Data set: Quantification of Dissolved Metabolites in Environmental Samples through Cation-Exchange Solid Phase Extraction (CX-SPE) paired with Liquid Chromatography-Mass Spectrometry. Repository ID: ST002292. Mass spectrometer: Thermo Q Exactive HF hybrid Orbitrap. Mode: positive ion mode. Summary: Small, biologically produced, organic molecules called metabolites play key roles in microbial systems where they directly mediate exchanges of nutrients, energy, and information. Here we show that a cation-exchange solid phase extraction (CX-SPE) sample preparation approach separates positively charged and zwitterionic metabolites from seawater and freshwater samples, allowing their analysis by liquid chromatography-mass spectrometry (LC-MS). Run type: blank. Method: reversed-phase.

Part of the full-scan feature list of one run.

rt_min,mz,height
11.18,223.002,5.5e4
11.18,124.041,1.1e5
11.18,126.542,7.7e4
11.18,181.014,7.5e4
11.18,223.001,5.8e4
11.19,307.294,1.7e5
11.19,314.284,5.2e4
11.19,94.546,1.7e5
11.19,95.050,1.7e5
11.19,122.556,7.4e4
11.19,214.110,5.1e4
11.19,305.248,4.9e4
11.20,364.227,2.4e5
11.21,102.027,1.2e5
11.21,299.258,3.2e5
11.22,230.646,6.5e4
11.22,95.050,1.6e5
11.23,414.304,1.2e5
11.24,301.216,2.0e5
11.24,91.030,1.5e5
11.24,496.421,1.1e5
11.25,199.014,6.1e4
11.25,296.971,3.5e5
11.25,102.028,1.3e5
11.25,124.041,1.1e5
11.28,452.395,1.8e5
11.28,430.281,5.9e4
11.29,115.016,2.0e5
11.29,95.050,1.7e5
11.30,102.041,1.4e5
11.31,391.342,5.7e4
11.31,408.369,2.5e5
11.32,395.241,1.5e5
11.33,200.008,2.7e5
11.33,364.342,1.7e5
11.33,418.317,4.9e4
11.33,188.564,2.4e5
11.33,247.133,1.1e5
11.33,369.298,5.0e4
11.34,124.041,1.1e5
11.35,320.259,1.2e5
11.35,348.290,1.3e5
11.35,102.092,1.3e5
11.35,305.248,7.7e4
11.36,263.237,5.4e4
11.36,327.253,3.5e5
11.37,403.233,2.6e5
11.37,425.215,1.0e5
11.37,448.291,7.4e4
11.37,356.353,5.3e4
11.37,452.233,5.1e4
11.40,188.564,2.4e5
11.40,340.264,2.2e5
11.41,188.564,2.5e5
11.41,223.001,5.9e4
11.43,109.023,3.3e5
11.43,102.028,1.1e5
11.43,253.146,8.3e4
11.43,469.238,5.0e4
11.45,257.227,1.3e5
11.45,188.564,2.7e5
11.45,232.633,6.9e4
11.46,102.092,1.4e5
11.46,281.248,7.1e4
11.46,226.648,6.0e4
11.47,415.237,7.4e4
11.47,331.285,1.1e5
11.48,226.146,2.5e5
11.48,313.274,5.3e4
11.49,223.002,5.8e4
11.49,123.545,1.7e5
11.50,124.041,1.0e5
11.51,466.411,5.2e4
11.52,94.546,1.4e5
11.52,280.264,7.5e4
11.52,122.539,6.7e4
11.53,209.043,2.9e5
11.53,102.092,1.5e5
11.54,212.120,5.1e4
11.54,188.564,2.5e5
11.55,102.092,1.4e5
11.56,386.125,5.3e4
11.57,124.041,1.0e5
11.58,328.300,4.9e4
11.59,102.092,1.4e5
11.60,181.015,7.9e4
11.60,336.326,1.2e5
11.61,188.564,2.3e5
11.61,278.910,9.6e4
11.61,285.222,2.8e5
11.62,340.300,5.8e4
11.64,124.041,1.1e5
11.64,111.522,5.0e4
11.65,95.050,1.5e5
11.65,102.092,1.3e5
11.65,91.030,1.4e5
11.67,270.279,3.0e5
11.67,288.039,8.1e4
11.68,256.264,3.2e5
11.69,282.279,8.1e4
11.69,95.050,1.5e5
11.70,114.017,3.4e5
11.70,124.041,9.8e4
11.71,102.092,1.5e5
11.71,95.050,1.7e5
11.71,102.027,1.2e5
11.71,167.549,9.1e4
11.71,122.556,6.5e4
11.72,305.248,1.7e5
11.72,276.913,1.4e5
11.72,122.539,7.1e4
11.73,188.564,2.7e5
11.73,476.280,7.9e4
11.76,102.092,1.3e5
11.77,463.131,3.4e5
11.77,480.158,3.3e5
11.77,485.113,2.0e5
11.77,223.064,9.0e4
11.77,371.102,8.3e4
11.77,445.121,1.1e5
11.77,508.189,1.0e5
11.77,297.083,9.2e4
11.78,216.097,1.1e5
11.78,181.015,7.9e4
11.79,102.092,1.5e5
11.79,102.028,1.2e5
11.81,222.649,5.9e4
11.81,124.041,1.0e5
11.82,265.253,1.1e5
11.82,420.290,9.2e4
11.82,94.546,1.4e5
11.82,213.011,6.4e4
11.83,223.001,5.7e4
11.85,181.014,7.5e4
11.87,406.275,5.4e4
11.87,171.138,2.8e5
11.87,403.306,2.1e5
11.87,102.092,1.7e5
11.87,448.364,1.5e5
11.87,124.041,9.2e4
11.88,102.041,1.5e5
11.88,122.556,8.4e4
11.88,130.522,8.4e4
11.88,139.029,5.0e4
11.89,342.316,5.1e4
11.90,122.539,7.0e4
11.91,181.048,2.0e5
11.91,114.559,1.3e5
11.91,124.041,1.1e5
11.91,282.279,3.4e5
11.92,102.092,1.3e5
11.94,270.279,1.2e5
11.95,352.321,1.5e5
11.96,223.003,5.0e4
11.96,188.564,2.2e5
11.96,326.306,8.4e4
11.97,102.092,1.5e5
11.97,111.021,3.7e5
11.97,286.942,2.3e5
11.98,209.987,8.9e4
11.99,377.248,1.9e5
11.99,382.227,7.2e4
11.99,111.522,5.2e4
11.99,383.265,5.1e4
12.00,102.092,1.7e5
12.00,102.028,1.2e5
12.00,353.121,8.9e4
12.02,423.244,8.2e4
12.03,122.539,7.6e4
12.04,91.030,1.6e5
12.05,188.564,2.4e5
12.05,451.275,1.5e5
12.06,94.546,1.4e5
12.06,354.316,6.7e4
12.07,102.092,1.4e5
12.07,124.041,9.5e4
12.08,356.316,1.3e5
12.09,341.305,6.1e4
12.09,240.162,3.1e5
12.09,443.269,1.1e5
12.09,367.246,9.4e4
12.09,267.268,4.9e4
12.10,359.316,1.5e5
12.11,479.096,1.6e5
12.11,102.092,1.4e5
12.11,124.041,8.6e4
12.12,188.564,2.3e5
12.13,480.100,5.7e4
12.13,95.050,1.3e5
12.14,111.522,4.9e4
12.14,181.014,8.3e4
12.15,324.843,5.3e4
12.17,549.416,5.1e4
12.18,91.030,1.6e5
12.18,102.092,1.3e5
12.18,336.326,5.9e4
12.19,308.295,1.2e5
12.19,102.027,1.1e5
12.19,354.337,1.5e5
12.19,527.404,6.4e4
12.21,377.230,7.2e4
12.22,380.295,5.7e4
12.22,505.390,5.7e4
12.23,124.041,8.3e4
12.23,520.312,7.0e4
12.23,102.092,1.3e5
12.23,384.326,8.4e4
12.24,271.275,3.0e5
12.24,427.369,1.4e5
12.24,423.244,1.3e5
12.24,263.612,8.9e4
12.24,481.416,6.9e4
12.24,445.320,6.0e4
12.24,483.377,5.5e4
12.24,284.126,5.2e4
12.25,123.551,1.3e5
12.25,95.050,1.3e5
12.25,505.322,6.7e4
12.25,188.564,2.2e5
12.25,428.199,8.1e4
12.26,124.041,8.3e4
12.28,479.096,2.5e5
12.32,102.041,1.3e5
12.32,122.556,7.4e4
12.32,102.092,1.5e5
12.35,94.546,1.6e5
12.35,225.030,2.1e5
12.36,91.030,1.5e5
12.38,124.041,8.7e4
12.38,380.331,5.0e4
12.40,102.028,1.4e5
12.40,122.539,9.2e4
12.40,223.003,5.2e4
12.42,102.092,1.2e5
12.42,101.980,6.2e4
12.45,214.070,5.2e4
12.45,183.989,4.9e4
12.46,102.092,1.3e5
12.48,124.041,8.5e4
12.48,467.299,5.1e4
12.48,462.343,8.2e4
12.49,91.030,1.7e5
12.49,334.311,7.1e4
12.49,368.332,5.5e4
12.49,559.132,5.4e4
12.50,554.177,3.5e5
12.50,371.102,9.7e4
12.50,223.003,5.0e4
12.51,188.563,1.8e5
12.51,236.172,9.0e4
12.51,102.092,1.3e5
12.51,215.659,5.7e4
12.53,209.077,1.0e5
12.53,124.041,9.5e4
12.54,183.989,5.2e4
12.56,552.448,6.6e4
12.56,95.050,1.1e5
12.57,226.180,2.6e5
12.57,431.385,2.1e5
12.57,405.279,1.4e5
12.57,209.154,1.2e5
12.57,408.309,1.1e5
12.57,244.170,5.2e4
12.57,208.170,4.9e4
12.58,191.143,5.1e4
12.58,102.092,1.4e5
12.59,384.327,3.8e5
12.59,188.564,2.1e5
12.59,298.311,1.3e5
12.62,95.050,1.2e5
12.62,508.422,1.5e5
12.63,102.092,1.2e5
12.63,476.323,6.3e4
12.64,91.030,1.7e5
12.64,124.041,8.3e4
12.64,324.326,7.1e4
12.65,125.046,7.5e4
12.67,297.279,8.6e4
12.67,95.050,1.3e5
12.67,390.322,9.8e4
12.67,283.263,8.7e4
12.67,373.295,5.2e4
12.68,102.092,1.4e5
12.69,464.395,2.5e5
12.69,188.564,1.9e5
12.69,103.038,1.3e5
12.69,102.041,1.1e5
12.69,198.185,7.1e4
12.69,122.556,7.0e4
12.69,173.133,6.9e4
12.69,244.191,3.6e5
12.69,226.180,3.0e5
12.69,209.154,1.3e5
12.69,408.309,1.0e5
12.69,250.178,7.6e4
12.69,122.538,5.8e4
12.69,191.143,5.8e4
12.69,211.169,5.1e4
12.69,163.148,4.9e4
12.70,431.385,2.1e5
12.70,384.348,1.4e5
12.71,101.980,5.0e4
12.71,102.092,1.3e5
12.71,223.001,5.3e4
12.72,339.345,2.1e5
12.72,188.564,1.8e5
12.73,410.363,9.6e4
12.74,326.378,1.1e5
12.75,95.050,1.1e5
12.75,123.547,5.6e4
12.77,188.564,1.9e5
12.77,534.437,7.9e4
12.77,420.369,2.5e5
12.77,425.324,5.3e4
12.77,403.342,4.9e4
12.78,102.092,1.2e5
12.78,111.522,5.1e4
12.79,324.326,7.8e4
12.81,102.092,1.3e5
12.82,101.980,5.6e4
12.83,91.030,1.6e5
12.83,223.002,5.6e4
12.83,490.411,1.5e5
12.83,111.522,5.4e4
12.84,122.539,6.6e4
12.85,102.041,1.0e5
12.85,122.556,6.8e4
12.85,386.342,3.5e5
12.85,378.222,1.2e5
12.85,102.028,9.2e4
12.86,326.342,6.5e4
12.87,102.092,1.4e5
12.88,93.022,5.4e4
12.88,326.378,1.9e5
12.88,362.342,5.7e4
12.89,122.060,2.1e5
12.90,188.564,1.9e5
12.90,421.293,2.9e5
12.90,371.316,1.0e5
12.90,399.311,5.6e4
12.91,416.338,1.0e5
12.91,138.996,1.6e5
12.92,446.384,1.6e5
12.93,211.985,5.8e4
12.94,102.028,7.7e4
12.94,104.037,7.4e4
12.94,122.556,6.8e4
12.96,95.050,9.5e4
12.96,216.097,9.0e4
13.01,111.522,6.3e4
13.02,95.050,1.0e5
13.02,527.306,7.9e4
13.03,555.338,1.2e5
13.03,510.280,2.8e5
13.04,124.041,9.4e4
13.05,130.533,2.4e5
13.05,91.030,2.0e5
13.05,360.324,1.6e5
13.05,136.076,7.7e4
13.05,465.269,7.0e4
13.05,422.295,2.2e5
13.05,383.400,2.1e5
13.05,282.279,8.0e4
13.05,470.225,6.4e4
13.05,336.736,6.4e4
13.05,339.960,6.3e4
13.05,303.305,6.0e4
13.05,467.266,5.1e4
13.06,143.061,3.8e5
13.06,156.991,1.6e5
13.06,237.661,1.1e5
13.06,270.701,9.3e4
13.06,453.292,7.9e4
13.06,242.199,7.2e4
13.06,111.541,2.7e5
13.06,463.321,1.7e5
13.06,224.012,1.3e5
13.06,95.050,1.2e5
13.07,413.267,2.0e5
13.07,436.343,1.5e5
13.07,143.562,8.9e4
13.07,113.036,8.8e4
13.08,223.002,7.6e4
13.09,122.556,6.1e4
13.10,392.238,2.3e5
13.10,93.041,6.5e4
13.10,188.564,1.9e5
13.11,102.092,1.5e5
13.11,223.004,5.1e4
13.11,628.195,2.8e5
13.12,124.041,8.7e4
13.12,536.453,5.8e4
13.12,209.037,5.2e4
13.16,555.128,6.6e4
13.18,95.050,9.1e4
13.18,423.308,2.0e5
13.18,418.353,6.9e4
13.19,352.358,8.9e4
13.19,122.538,6.7e4
13.19,122.556,5.5e4
